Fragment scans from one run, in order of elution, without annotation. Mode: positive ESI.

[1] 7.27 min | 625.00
vs, 60-100%	286.253 / 431.261 / 603.279
s, 25-60%	112.112 / 298.253 / 405.226 / 491.240 / 495.128 / 505.334 / 511.158 / 519.311 / 604.282
m, 5-25%	123.081 / 207.066 / 228.269 / 242.285 / 268.206 / 284.238 / 300.268 / 361.199 / 432.265 / 433.258

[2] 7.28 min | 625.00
vs, 60-100%	286.253 / 431.261 / 495.126
s, 25-60%	112.112 / 298.253 / 405.225 / 505.334 / 519.310 / 603.279
m, 5-25%	123.081 / 149.023 / 207.066 / 268.206 / 282.222 / 284.238 / 361.199 / 363.214 / 407.241 / 432.265 / 433.259 / 506.338 / 511.158

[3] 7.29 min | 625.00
vs, 60-100%	286.253 / 431.261 / 495.127 / 505.334
s, 25-60%	112.112 / 298.253
m, 5-25%	123.081 / 149.024 / 180.139 / 268.207 / 275.163 / 284.238 / 361.199 / 363.214 / 405.225 / 432.265 / 433.259 / 496.130 / 506.338 / 511.158 / 519.311 / 603.279

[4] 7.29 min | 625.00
vs, 60-100%	286.253 / 431.262 / 495.127 / 505.335
s, 25-60%	180.138 / 298.253
m, 5-25%	112.113 / 123.081 / 149.024 / 152.144 / 268.207 / 275.163 / 284.238 / 287.257 / 363.215 / 405.226 / 432.264 / 433.260 / 496.130 / 506.337 / 511.158 / 519.313

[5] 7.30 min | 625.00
vs, 60-100%	431.261 / 495.126 / 505.334
s, 25-60%	286.253 / 298.253
m, 5-25%	112.112 / 149.024 / 152.144 / 180.139 / 275.162 / 284.238 / 287.257 / 363.214 / 405.227 / 432.264 / 433.259 / 475.324 / 483.257 / 496.130 / 506.337 / 511.158 / 519.309

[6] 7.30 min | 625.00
vs, 60-100%	431.261 / 495.126 / 505.335
s, 25-60%	286.253 / 298.253
m, 5-25%	112.112 / 180.138 / 207.066 / 275.162 / 284.238 / 287.257 / 300.269 / 363.214 / 401.317 / 432.265 / 433.260 / 475.323 / 483.256 / 496.130 / 506.338 / 511.158 / 519.311

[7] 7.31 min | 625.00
vs, 60-100%	431.261 / 505.334
s, 25-60%	286.253 / 298.253 / 495.127
m, 5-25%	91.055 / 112.113 / 123.081 / 180.138 / 207.066 / 274.254 / 275.163 / 284.237 / 300.269 / 363.214 / 401.316 / 407.240 / 432.265 / 433.259 / 483.257 / 506.338 / 519.312

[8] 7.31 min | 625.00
vs, 60-100%	431.261 / 505.334
s, 25-60%	286.253 / 298.253 / 506.338
m, 5-25%	112.112 / 123.081 / 135.081 / 275.162 / 284.238 / 287.257 / 300.268 / 363.214 / 401.316 / 407.240 / 424.173 / 432.265 / 433.259 / 475.287 / 495.126 / 519.312 / 569.207

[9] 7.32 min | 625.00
vs, 60-100%	431.261 / 505.335
s, 25-60%	286.254
m, 5-25%	112.112 / 121.029 / 123.081 / 135.081 / 210.222 / 259.097 / 284.238 / 298.254 / 300.269 / 401.317 / 405.226 / 407.241 / 424.173 / 432.265 / 433.261 / 475.288 / 506.338 / 519.313 / 569.208

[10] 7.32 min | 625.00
vs, 60-100%	431.262 / 505.335
s, 25-60%	286.253 / 424.173
m, 5-25%	112.112 / 121.029 / 123.081 / 135.081 / 210.222 / 259.097 / 272.256 / 284.237 / 298.253 / 300.268 / 401.316 / 425.176 / 432.265 / 433.259 / 475.287 / 506.338 / 519.312 / 569.206

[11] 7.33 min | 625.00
vs, 60-100%	431.261 / 505.334
s, 25-60%	424.173
m, 5-25%	112.112 / 121.029 / 135.081 / 207.066 / 259.097 / 265.108 / 272.258 / 286.253 / 298.253 / 300.268 / 425.177 / 432.265 / 433.260 / 475.285 / 506.338 / 507.336 / 519.311 / 569.205 / 597.287

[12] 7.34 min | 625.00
vs, 60-100%	505.334
s, 25-60%	431.261 / 506.337
m, 5-25%	112.112 / 121.029 / 123.081 / 207.066 / 259.097 / 265.108 / 272.257 / 286.253 / 298.253 / 300.268 / 424.173 / 432.264 / 475.285 / 519.311 / 569.204 / 597.289
w, 0-5%	425.176 / 507.338 / 521.308

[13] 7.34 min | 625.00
vs, 60-100%	505.335
s, 25-60%	431.261
m, 5-25%	112.113 / 121.030 / 207.066 / 265.107 / 272.257 / 286.253 / 298.253 / 300.268 / 424.174 / 432.265 / 475.287 / 506.338 / 511.159 / 519.311 / 549.357 / 569.204 / 597.288
w, 0-5%	149.024 / 182.191 / 507.338

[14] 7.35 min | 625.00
vs, 60-100%	505.334
s, 25-60%	431.261
m, 5-25%	112.112 / 149.024 / 182.191 / 207.066 / 265.108 / 272.257 / 286.253 / 298.253 / 300.269 / 432.265 / 475.287 / 506.338 / 511.158 / 519.311 / 549.359 / 569.204 / 597.288
w, 0-5%	424.173 / 507.337 / 521.312

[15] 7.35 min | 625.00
vs, 60-100%	505.334
s, 25-60%	506.338 / 511.157
m, 5-25%	112.112 / 149.024 / 182.191 / 189.055 / 207.066 / 265.108 / 286.253 / 297.040 / 298.254 / 300.269 / 355.081 / 431.261 / 471.165 / 475.286 / 512.161 / 519.312 / 549.359 / 569.202 / 597.290

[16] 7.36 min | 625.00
vs, 60-100%	505.334 / 511.157
m, 5-25%	112.112 / 149.024 / 189.055 / 207.066 / 265.107 / 286.253 / 297.040 / 298.253 / 300.269 / 355.081 / 413.123 / 431.260 / 471.166 / 475.286 / 506.338 / 512.161 / 519.312 / 549.358 / 569.202 / 597.289

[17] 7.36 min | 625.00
vs, 60-100%	505.334 / 511.157
s, 25-60%	149.023 / 207.065 / 355.081
m, 5-25%	112.112 / 189.055 / 247.097 / 265.107 / 286.253 / 297.039 / 298.253 / 300.268 / 356.085 / 413.123 / 431.260 / 471.165 / 475.285 / 506.337 / 512.161 / 519.313 / 549.358

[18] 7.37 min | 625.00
vs, 60-100%	505.334 / 511.157
s, 25-60%	149.023 / 207.066 / 355.081
m, 5-25%	112.112 / 189.055 / 247.097 / 265.107 / 286.253 / 297.039 / 298.253 / 300.269 / 413.123 / 431.260 / 471.165 / 472.169 / 475.286 / 506.338 / 512.160 / 519.313 / 549.359

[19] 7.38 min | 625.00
vs, 60-100%	505.335 / 511.158
m, 5-25%	112.112 / 149.024 / 189.055 / 207.066 / 265.108 / 286.253 / 288.269 / 297.039 / 298.253 / 300.268 / 355.081 / 413.124 / 431.259 / 471.165 / 475.285 / 506.338 / 512.161 / 519.314 / 549.359 / 593.386

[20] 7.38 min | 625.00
vs, 60-100%	505.334
s, 25-60%	511.157
m, 5-25%	112.113 / 149.023 / 189.055 / 207.066 / 265.107 / 286.253 / 297.040 / 298.253 / 300.268 / 355.081 / 413.124 / 431.257 / 471.165 / 475.285 / 506.338 / 512.161 / 519.313 / 549.358 / 563.338 / 593.385

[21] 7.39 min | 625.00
vs, 60-100%	505.334
s, 25-60%	506.338 / 511.157
m, 5-25%	112.113 / 149.023 / 189.055 / 207.066 / 265.107 / 286.253 / 297.040 / 298.253 / 300.268 / 355.081 / 471.165 / 475.286 / 512.160 / 519.314 / 549.359 / 563.339 / 593.386
w, 0-5%	431.258 / 507.339

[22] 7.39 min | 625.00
vs, 60-100%	505.334
s, 25-60%	511.157
m, 5-25%	112.112 / 149.024 / 189.055 / 207.066 / 265.108 / 286.253 / 297.040 / 298.253 / 300.269 / 355.082 / 453.247 / 471.166 / 475.283 / 506.338 / 512.161 / 519.313 / 549.359 / 563.339 / 593.386
w, 0-5%	431.257

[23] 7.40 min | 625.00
vs, 60-100%	505.335
s, 25-60%	511.158
m, 5-25%	112.112 / 149.023 / 189.055 / 207.066 / 265.107 / 286.253 / 297.040 / 298.253 / 300.269 / 355.081 / 413.123 / 453.246 / 471.165 / 475.287 / 506.337 / 512.161 / 519.313 / 549.360 / 563.338 / 593.386

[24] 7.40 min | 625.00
vs, 60-100%	505.335 / 511.158
m, 5-25%	112.112 / 149.024 / 189.055 / 207.066 / 265.107 / 286.253 / 297.040 / 298.253 / 300.269 / 355.082 / 413.124 / 453.246 / 471.166 / 506.338 / 512.161 / 519.312 / 522.304 / 549.360 / 563.339 / 593.386

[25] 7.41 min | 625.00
vs, 60-100%	505.334 / 511.158
s, 25-60%	149.024 / 207.066 / 355.081
m, 5-25%	189.055 / 247.097 / 265.107 / 286.253 / 297.040 / 298.254 / 300.269 / 413.123 / 453.246 / 471.166 / 506.338 / 512.161 / 519.312 / 522.305 / 549.360 / 563.339 / 593.387

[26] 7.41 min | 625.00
vs, 60-100%	511.157
s, 25-60%	149.024 / 207.065 / 355.081 / 505.334
m, 5-25%	189.055 / 247.096 / 265.108 / 286.253 / 297.039 / 298.253 / 300.269 / 413.123 / 453.246 / 471.165 / 506.337 / 512.161 / 519.312 / 522.305 / 549.359 / 563.339 / 593.386

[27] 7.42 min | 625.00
vs, 60-100%	511.158
s, 25-60%	149.024 / 355.081 / 505.334
m, 5-25%	189.055 / 207.066 / 247.097 / 265.108 / 286.253 / 297.039 / 298.253 / 300.269 / 356.085 / 413.124 / 453.116 / 471.165 / 506.338 / 512.161 / 519.311 / 549.359 / 563.338 / 593.386

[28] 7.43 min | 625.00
vs, 60-100%	511.158
s, 25-60%	149.024 / 355.081 / 505.335
m, 5-25%	112.112 / 189.055 / 207.066 / 247.097 / 265.108 / 286.253 / 297.040 / 298.253 / 300.269 / 413.123 / 471.165 / 506.338 / 512.161 / 519.313 / 549.359 / 563.339 / 593.387 / 607.366

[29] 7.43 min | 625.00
vs, 60-100%	511.157
s, 25-60%	149.024 / 207.066 / 355.082 / 505.334
m, 5-25%	189.055 / 209.117 / 265.108 / 286.253 / 297.040 / 298.253 / 300.269 / 333.169 / 413.123 / 471.166 / 506.338 / 512.161 / 519.313 / 549.359 / 563.339 / 593.386 / 607.366

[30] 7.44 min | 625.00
vs, 60-100%	505.334 / 511.157
s, 25-60%	149.024 / 207.066 / 209.117 / 286.253 / 333.168 / 549.359 / 593.386
m, 5-25%	135.081 / 189.055 / 265.108 / 297.040 / 298.253 / 300.269 / 355.081 / 471.165 / 506.338 / 512.161 / 519.311 / 563.340 / 607.365

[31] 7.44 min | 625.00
vs, 60-100%	209.118 / 333.168 / 505.334 / 511.157
s, 25-60%	135.081 / 149.024 / 207.066 / 286.253 / 298.253 / 519.312 / 549.359 / 563.339 / 593.386
m, 5-25%	189.056 / 237.112 / 265.108 / 300.268 / 355.081 / 506.337 / 512.161 / 563.258 / 607.366

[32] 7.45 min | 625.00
vs, 60-100%	209.118 / 333.168 / 505.334 / 511.158
s, 25-60%	135.081 / 149.024 / 207.066 / 237.113 / 286.253 / 549.359 / 563.340 / 593.386
m, 5-25%	112.113 / 265.108 / 298.253 / 300.269 / 334.172 / 355.082 / 506.337 / 512.161 / 519.313 / 607.366

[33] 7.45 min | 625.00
vs, 60-100%	209.118 / 333.168 / 505.334 / 511.158
s, 25-60%	135.081 / 149.024 / 207.066 / 286.253 / 298.254 / 549.360 / 563.340 / 593.386
m, 5-25%	189.056 / 237.113 / 265.107 / 277.178 / 300.268 / 334.171 / 355.081 / 512.162 / 519.311 / 607.366

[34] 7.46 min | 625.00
vs, 60-100%	333.168 / 511.158
s, 25-60%	135.081 / 149.024 / 207.066 / 209.118 / 277.178 / 286.253 / 355.082 / 505.334 / 563.340 / 593.386
m, 5-25%	189.055 / 237.113 / 265.108 / 297.040 / 298.253 / 300.269 / 512.161 / 519.312 / 549.359 / 607.365

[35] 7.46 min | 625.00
vs, 60-100%	511.157
s, 25-60%	149.024 / 207.066 / 209.118 / 277.178 / 286.253 / 333.168 / 355.081 / 505.334 / 563.338 / 593.387
m, 5-25%	135.081 / 189.055 / 265.108 / 297.040 / 298.253 / 300.269 / 471.164 / 512.161 / 519.313 / 549.360 / 607.365

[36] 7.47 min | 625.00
vs, 60-100%	511.158
s, 25-60%	149.024 / 207.065 / 277.179 / 286.253 / 298.253 / 300.269 / 333.169 / 355.081 / 505.333 / 563.340 / 593.386 / 607.365
m, 5-25%	135.081 / 189.055 / 209.118 / 265.108 / 297.040 / 471.166 / 512.162 / 519.311 / 549.359

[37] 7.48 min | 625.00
vs, 60-100%	511.158
s, 25-60%	135.081 / 149.024 / 207.065 / 265.108 / 277.178 / 286.253 / 298.253 / 300.269 / 307.188 / 355.081 / 363.215 / 505.335 / 519.311 / 549.359 / 563.339 / 593.386 / 607.366 / 613.226
m, 5-25%	189.056 / 471.165 / 512.161

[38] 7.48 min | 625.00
vs, 60-100%	277.178 / 286.253 / 298.253 / 300.269 / 307.189 / 505.333 / 511.158 / 563.339 / 593.386 / 607.366
s, 25-60%	112.112 / 135.081 / 149.023 / 207.066 / 208.170 / 265.108 / 288.270 / 355.081 / 363.215 / 519.313 / 549.360 / 613.226

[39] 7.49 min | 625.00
vs, 60-100%	277.178 / 286.253 / 298.254 / 300.269 / 307.188 / 363.215 / 505.334 / 563.340 / 593.386 / 607.365 / 613.226
s, 25-60%	112.112 / 123.081 / 135.081 / 149.024 / 207.066 / 265.108 / 288.269 / 376.321 / 511.159 / 519.312 / 549.360

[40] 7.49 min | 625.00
vs, 60-100%	286.254 / 298.254 / 300.269 / 307.189 / 363.213 / 505.332 / 563.337 / 593.386 / 607.365 / 613.226
s, 25-60%	112.112 / 135.081 / 149.024 / 207.066 / 265.108 / 277.178 / 288.269 / 349.200 / 376.321 / 479.240 / 519.311 / 549.358

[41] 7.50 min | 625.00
vs, 60-100%	286.253 / 298.253 / 300.269 / 307.188 / 363.214 / 593.386 / 607.366 / 613.226
s, 25-60%	112.112 / 135.081 / 207.066 / 265.108 / 277.178 / 288.269 / 349.198 / 407.240 / 451.231 / 479.239 / 503.317 / 505.333 / 519.311 / 563.338

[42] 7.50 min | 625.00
vs, 60-100%	135.081 / 286.253 / 298.253 / 300.269 / 307.189 / 363.214 / 479.238 / 593.385 / 607.365
s, 25-60%	112.112 / 207.065 / 268.206 / 288.269 / 328.153 / 349.199 / 407.241 / 451.233 / 463.267 / 503.316 / 505.332 / 563.338 / 613.226

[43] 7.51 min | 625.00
vs, 60-100%	135.081 / 300.269 / 328.153 / 593.386
s, 25-60%	107.050 / 112.112 / 268.206 / 277.179 / 286.253 / 288.269 / 298.253 / 307.189 / 363.214 / 407.242 / 451.231 / 479.239 / 503.318 / 505.332 / 563.339 / 607.367 / 613.227
m, 5-25%	123.081

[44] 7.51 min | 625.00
vs, 60-100%	135.081 / 328.152
s, 25-60%	107.049 / 286.253 / 298.254 / 300.269 / 307.188 / 593.385 / 607.367
m, 5-25%	112.112 / 123.081 / 268.206 / 288.269 / 363.215 / 407.240 / 451.236 / 463.266 / 479.240 / 503.316 / 505.333 / 563.338 / 613.225

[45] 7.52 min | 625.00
vs, 60-100%	135.081 / 328.152
s, 25-60%	286.253 / 298.253 / 300.268 / 593.386 / 607.365
m, 5-25%	107.049 / 112.113 / 268.206 / 288.268 / 303.280 / 307.187 / 312.268 / 329.157 / 363.215 / 407.240 / 435.268 / 463.266 / 503.317 / 505.331 / 563.336

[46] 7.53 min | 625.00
vs, 60-100%	135.081 / 328.152
s, 25-60%	107.050 / 286.253 / 298.253 / 300.269 / 505.331 / 593.385 / 607.366
m, 5-25%	112.112 / 123.081 / 288.269 / 303.280 / 329.157 / 405.228 / 407.240 / 435.270 / 463.266 / 503.317 / 563.336 / 591.253 / 613.225

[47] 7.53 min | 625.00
vs, 60-100%	135.081 / 300.269 / 328.152 / 591.254
s, 25-60%	107.050 / 112.112 / 286.253 / 298.253 / 435.270 / 503.317 / 505.331 / 593.386 / 607.367
m, 5-25%	123.081 / 303.280 / 312.269 / 363.214 / 391.244 / 407.238 / 463.267 / 563.335 / 613.225

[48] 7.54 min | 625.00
vs, 60-100%	300.269 / 591.254
s, 25-60%	112.113 / 135.081 / 286.253 / 298.253 / 328.153 / 505.332 / 592.257 / 593.383 / 607.363
m, 5-25%	91.055 / 123.081 / 288.268 / 307.189 / 312.269 / 335.219 / 407.241 / 435.270 / 463.269 / 503.317 / 613.226

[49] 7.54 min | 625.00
vs, 60-100%	591.254
s, 25-60%	135.081 / 286.253 / 298.254 / 300.269 / 592.256
m, 5-25%	91.054 / 112.113 / 123.081 / 237.113 / 240.196 / 288.269 / 307.189 / 312.268 / 377.229 / 407.239 / 435.271 / 463.267 / 503.317 / 505.333 / 593.385 / 607.364

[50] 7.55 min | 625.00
vs, 60-100%	300.269 / 591.254
s, 25-60%	286.254 / 288.268 / 298.254 / 312.268 / 592.255
m, 5-25%	112.112 / 123.081 / 135.081 / 240.196 / 307.188 / 377.229 / 391.246 / 435.273 / 463.265 / 503.315 / 505.331 / 563.338 / 593.384 / 607.365 / 613.228

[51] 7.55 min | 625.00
vs, 60-100%	300.269 / 591.255
s, 25-60%	112.112 / 286.253 / 288.269 / 298.253 / 312.269 / 503.318 / 505.332 / 592.258 / 593.383
m, 5-25%	123.081 / 135.081 / 240.195 / 307.189 / 375.214 / 405.228 / 407.240 / 419.242 / 433.259 / 463.267 / 607.365

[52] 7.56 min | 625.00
vs, 60-100%	288.269 / 300.269 / 591.254
s, 25-60%	112.112 / 286.253 / 298.253 / 312.268 / 349.201 / 377.229 / 463.268 / 475.243 / 503.316 / 505.332 / 563.335 / 607.363
m, 5-25%	123.080 / 207.067 / 307.188 / 391.245 / 405.226 / 407.241 / 433.255

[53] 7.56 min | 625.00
vs, 60-100%	288.268 / 300.268 / 475.243
s, 25-60%	112.113 / 123.081 / 286.253 / 298.253 / 312.269 / 339.122 / 349.198 / 377.230 / 382.164 / 407.239 / 419.242 / 435.268 / 505.332 / 591.254
m, 5-25%	135.081 / 207.066 / 405.227 / 463.266 / 476.247

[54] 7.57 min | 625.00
vs, 60-100%	300.269 / 475.243
s, 25-60%	112.113 / 286.254 / 288.269 / 298.253 / 312.269 / 339.122 / 349.200
m, 5-25%	123.081 / 159.077 / 221.118 / 333.105 / 335.218 / 377.228 / 382.163 / 407.240 / 419.242 / 433.259 / 435.270 / 476.246 / 505.331

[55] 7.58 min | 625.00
vs, 60-100%	300.269 / 475.243
s, 25-60%	112.113 / 286.253 / 288.269 / 298.253 / 312.269 / 339.122 / 349.200 / 435.268
m, 5-25%	123.081 / 159.077 / 221.119 / 236.144 / 333.106 / 335.219 / 382.164 / 407.239 / 421.251 / 463.268 / 476.246 / 505.330

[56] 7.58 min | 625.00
vs, 60-100%	300.269 / 475.243
s, 25-60%	112.113 / 286.254 / 288.269 / 298.253 / 312.268 / 339.122 / 349.199 / 435.265
m, 5-25%	123.081 / 221.119 / 236.144 / 268.207 / 301.273 / 333.104 / 335.219 / 377.230 / 407.242 / 421.223 / 463.267 / 476.246

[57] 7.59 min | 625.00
vs, 60-100%	300.269
s, 25-60%	286.253 / 288.269 / 298.253 / 312.269 / 339.122 / 349.200 / 475.243
m, 5-25%	112.113 / 121.101 / 123.081 / 236.144 / 301.272 / 302.283 / 323.184 / 333.105 / 335.221 / 377.231 / 407.241 / 421.219 / 435.271 / 463.266

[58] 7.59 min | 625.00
vs, 60-100%	300.269
s, 25-60%	288.269 / 298.253 / 312.269 / 323.184 / 475.246
m, 5-25%	112.113 / 123.081 / 236.144 / 268.206 / 286.254 / 301.272 / 302.284 / 321.203 / 335.219 / 339.122 / 349.199 / 377.229 / 407.241 / 421.220 / 435.267 / 463.269

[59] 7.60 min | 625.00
vs, 60-100%	300.268
s, 25-60%	286.253 / 288.268 / 298.253 / 302.284 / 312.269 / 323.184
m, 5-25%	112.112 / 123.081 / 236.144 / 268.206 / 301.272 / 335.220 / 349.197 / 377.230 / 384.179 / 407.241 / 419.245 / 421.221 / 435.271 / 463.266 / 479.300

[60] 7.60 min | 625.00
vs, 60-100%	300.269
s, 25-60%	112.112 / 286.253 / 288.269 / 298.253 / 312.269 / 323.184 / 479.298
m, 5-25%	91.055 / 121.101 / 123.081 / 145.101 / 268.206 / 301.272 / 302.284 / 321.205 / 335.219 / 377.228 / 384.177 / 407.242 / 419.240 / 463.269

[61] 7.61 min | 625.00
vs, 60-100%	300.269
s, 25-60%	91.055 / 112.112 / 145.101 / 286.254 / 288.269 / 298.253 / 312.269 / 323.184 / 407.241 / 479.299
m, 5-25%	119.086 / 123.081 / 135.081 / 268.206 / 301.272 / 321.204 / 375.214 / 377.228 / 391.245 / 435.269 / 463.267

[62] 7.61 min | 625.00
vs, 60-100%	300.269 / 312.268
s, 25-60%	91.055 / 112.112 / 123.081 / 145.101 / 286.253 / 288.269 / 298.253 / 323.184 / 377.229 / 407.239 / 463.267 / 479.296
m, 5-25%	119.085 / 135.081 / 268.206 / 321.203 / 351.209 / 391.246 / 419.238 / 435.267

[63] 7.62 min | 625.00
vs, 60-100%	300.269 / 312.269
s, 25-60%	91.054 / 112.112 / 123.081 / 135.081 / 145.101 / 286.253 / 288.269 / 298.254 / 314.284 / 351.206 / 377.229 / 407.241 / 439.355 / 479.297
m, 5-25%	119.086 / 321.204 / 335.218 / 375.214 / 419.242 / 463.268

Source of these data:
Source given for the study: cover crops
Sample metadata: setting: hydroponic; material: root exudate; method: UPLC T3 column, positive mode, Q-TOF DIA
Dataset: CoverCrop RootExudates LCMS/MS DIA
Keywords: cover crops, root exudates
Accession: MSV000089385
